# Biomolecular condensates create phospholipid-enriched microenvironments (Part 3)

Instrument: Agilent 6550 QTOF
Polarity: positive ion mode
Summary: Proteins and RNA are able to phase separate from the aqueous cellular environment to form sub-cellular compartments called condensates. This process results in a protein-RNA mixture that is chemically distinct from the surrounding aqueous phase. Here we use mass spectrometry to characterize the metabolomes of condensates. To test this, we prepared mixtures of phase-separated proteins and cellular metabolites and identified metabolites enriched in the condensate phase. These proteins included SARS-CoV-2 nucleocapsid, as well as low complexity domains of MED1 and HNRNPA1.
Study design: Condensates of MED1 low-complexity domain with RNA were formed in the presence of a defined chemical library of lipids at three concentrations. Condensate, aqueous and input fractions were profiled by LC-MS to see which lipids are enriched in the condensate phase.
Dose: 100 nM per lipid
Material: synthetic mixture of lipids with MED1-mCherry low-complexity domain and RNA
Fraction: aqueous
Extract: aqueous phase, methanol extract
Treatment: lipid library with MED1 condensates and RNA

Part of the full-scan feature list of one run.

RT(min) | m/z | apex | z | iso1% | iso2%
1.55 | 427.341 | 2.2e4 | - | - | -
1.55 | 191.179 | 2.1e4 | - | - | -
1.55 | 400.306 | 1.5e4 | - | - | -
1.56 | 329.196 | 3.4e4 | - | - | -
1.56 | 290.160 | 3.1e4 | - | - | -
1.56 | 366.300 | 1.7e4 | - | - | -
1.56 | 341.269 | 1.7e4 | - | - | -
1.56 | 307.299 | 1.4e4 | - | - | -
1.58 | 480.426 | 3.4e4 | - | - | -
1.58 | 279.230 | 1.5e4 | - | - | -
1.58 | 320.205 | 1.4e4 | - | - | -
1.58 | 387.321 | 1.2e4 | - | - | -
1.58 | 235.168 | 1.2e4 | - | - | -
1.60 | 109.100 | 2.2e4 | - | - | -
1.60 | 336.203 | 1.9e4 | - | - | -
1.60 | 335.322 | 1.7e4 | - | - | -
1.60 | 89.070 | 1.6e4 | - | - | -
1.60 | 721.507 | 1.5e4 | - | - | -
1.60 | 332.029 | 1.5e4 | - | - | -
1.60 | 221.174 | 1.5e4 | - | - | -
1.60 | 930.191 | 1.4e4 | - | - | -
1.60 | 209.187 | 1.4e4 | - | - | -
1.60 | 258.242 | 1.2e4 | - | - | -
1.60 | 212.168 | 1.2e4 | - | - | -
1.60 | 271.155 | 1.0e4 | - | - | -
1.60 | 297.204 | 1.0e4 | - | - | -
1.61 | 386.325 | 3.3e4 | - | - | -
1.61 | 254.174 | 3.1e4 | - | - | -
1.61 | 443.335 | 2.8e4 | - | - | -
1.61 | 295.224 | 2.6e4 | - | - | -
1.61 | 175.147 | 2.4e4 | - | - | -
1.61 | 250.179 | 2.4e4 | - | - | -
1.61 | 239.162 | 2.4e4 | - | - | -
1.61 | 344.315 | 2.4e4 | - | - | -
1.61 | 242.212 | 2.3e4 | - | - | -
1.61 | 213.184 | 2.1e4 | - | - | -
1.61 | 285.207 | 2.1e4 | - | - | -
1.61 | 435.367 | 2.1e4 | - | - | -
1.61 | 211.132 | 2.1e4 | - | - | -
1.61 | 291.261 | 1.8e4 | - | - | -
1.61 | 121.100 | 1.7e4 | - | - | -
1.61 | 223.168 | 1.7e4 | - | - | -
1.61 | 167.106 | 1.7e4 | - | - | -
1.61 | 257.175 | 1.7e4 | - | - | -
1.61 | 200.129 | 1.7e4 | - | - | -
1.61 | 314.270 | 1.6e4 | - | - | -
1.61 | 444.335 | 1.6e4 | - | - | -
1.61 | 283.264 | 1.6e4 | - | - | -
1.61 | 139.111 | 1.5e4 | - | - | -
1.61 | 246.170 | 1.5e4 | - | - | -
1.61 | 199.169 | 1.5e4 | - | - | -
1.61 | 141.090 | 1.5e4 | - | - | -
1.61 | 121.050 | 1.5e4 | - | - | -
1.61 | 339.291 | 1.4e4 | - | - | -
1.61 | 384.311 | 1.4e4 | - | - | -
1.61 | 332.203 | 1.4e4 | - | - | -
1.61 | 111.080 | 1.4e4 | - | - | -
1.61 | 155.106 | 1.4e4 | - | - | -
1.61 | 241.144 | 1.4e4 | - | - | -
1.61 | 318.191 | 1.3e4 | - | - | -
1.61 | 123.116 | 1.3e4 | - | - | -
1.61 | 217.107 | 1.3e4 | - | - | -
1.61 | 388.340 | 1.2e4 | - | - | -
1.61 | 253.143 | 1.2e4 | - | - | -
1.61 | 348.200 | 1.2e4 | - | - | -
1.61 | 185.153 | 1.2e4 | - | - | -
1.61 | 341.195 | 1.2e4 | - | - | -
1.61 | 300.256 | 1.2e4 | - | - | -
1.61 | 288.180 | 1.2e4 | - | - | -
1.61 | 342.301 | 1.1e4 | - | - | -
1.61 | 283.188 | 1.1e4 | - | - | -
1.61 | 163.074 | 1.1e4 | - | - | -
1.61 | 265.215 | 1.1e4 | - | - | -
1.61 | 203.105 | 1.0e4 | - | - | -
1.61 | 225.112 | 1.0e4 | - | - | -
1.61 | 222.147 | 1.0e4 | - | - | -
1.61 | 168.102 | 1.0e4 | - | - | -
1.61 | 219.173 | 9.9e3 | - | - | -
1.61 | 222.120 | 9.8e3 | - | - | -
1.61 | 346.260 | 9.8e3 | - | - | -
1.61 | 119.084 | 9.8e3 | - | - | -
1.61 | 353.197 | 9.5e3 | - | - | -
1.61 | 176.019 | 9.4e3 | - | - | -
1.61 | 258.171 | 9.1e3 | - | - | -
1.61 | 113.059 | 8.9e3 | - | - | -
1.61 | 235.132 | 8.7e3 | - | - | -
1.63 | 276.161 | 3.3e4 | - | - | -
1.63 | 295.186 | 3.3e4 | - | - | -
1.63 | 169.086 | 3.1e4 | - | - | -
1.63 | 408.048 | 3.0e4 | - | - | -
1.63 | 97.064 | 3.0e4 | - | - | -
1.63 | 309.207 | 2.9e4 | - | - | -
1.63 | 254.211 | 2.8e4 | - | - | -
1.63 | 95.085 | 2.7e4 | - | - | -
1.63 | 195.136 | 2.7e4 | - | - | -
1.63 | 255.196 | 2.7e4 | - | - | -
1.63 | 241.180 | 2.7e4 | - | - | -
1.63 | 773.587 | 2.5e4 | 1 | 61 | -
1.63 | 317.056 | 2.5e4 | - | - | -
1.63 | 332.182 | 2.4e4 | - | - | -
